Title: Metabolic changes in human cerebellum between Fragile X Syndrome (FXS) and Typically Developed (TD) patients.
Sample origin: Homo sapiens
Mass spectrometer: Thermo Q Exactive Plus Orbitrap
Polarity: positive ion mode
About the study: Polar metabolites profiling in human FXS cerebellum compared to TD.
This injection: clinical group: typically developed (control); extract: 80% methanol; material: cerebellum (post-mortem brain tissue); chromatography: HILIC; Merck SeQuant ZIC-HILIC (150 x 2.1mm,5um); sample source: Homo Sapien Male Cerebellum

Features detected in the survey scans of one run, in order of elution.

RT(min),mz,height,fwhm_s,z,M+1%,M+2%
1.40,124.076,2.3e4,28,-,-,-
1.40,452.394,2.1e4,10,-,-,-
1.40,163.123,2.0e4,12,-,-,-
1.40,212.165,2.0e4,15,-,-,-
1.40,437.345,1.9e4,22,-,-,-
1.42,112.018,2.7e4,31,-,-,-
1.42,119.126,2.6e4,31,-,-,-
1.42,156.102,2.4e4,48,-,-,-
1.42,433.254,2.4e4,13,-,-,-
1.42,195.138,2.4e4,12,-,-,-
1.42,97.040,2.3e4,45,-,-,-
1.42,202.144,2.0e4,19,-,-,-
1.42,86.084,1.9e4,15,-,-,-
1.44,88.079,3.9e4,41,-,-,-
1.44,170.118,3.4e4,88,-,-,-
1.44,681.484,3.2e4,15,-,-,-
1.44,162.907,2.9e4,13,-,-,-
1.44,91.095,2.6e4,48,-,-,-
1.44,234.185,2.5e4,97,-,-,-
1.44,466.410,2.1e4,42,-,-,-
1.44,251.054,1.9e4,18,-,-,-
1.47,113.112,3.7e4,31,-,-,-
1.47,137.025,2.5e4,22,-,-,-
1.47,168.158,2.2e4,12,-,-,-
1.47,150.091,1.9e4,13,-,-,-
1.49,134.081,4.7e4,16,-,-,-
1.49,103.087,3.6e4,94,-,-,-
1.49,122.077,3.1e4,18,-,-,-
1.49,172.146,2.9e4,101,-,-,-
1.49,121.040,2.9e4,95,-,-,-
1.49,137.046,2.4e4,9,-,-,-
1.49,186.197,2.2e4,10,-,-,-
1.49,251.185,1.8e4,22,-,-,-
1.49,275.258,1.5e4,13,-,-,-
1.52,213.123,3.1e4,60,-,-,-
1.52,211.169,1.9e4,22,-,-,-
1.52,144.064,1.8e4,12,-,-,-
1.54,74.095,5.0e4,34,-,-,-
1.54,113.104,4.1e4,182,-,-,-
1.54,279.101,3.1e4,104,-,-,-
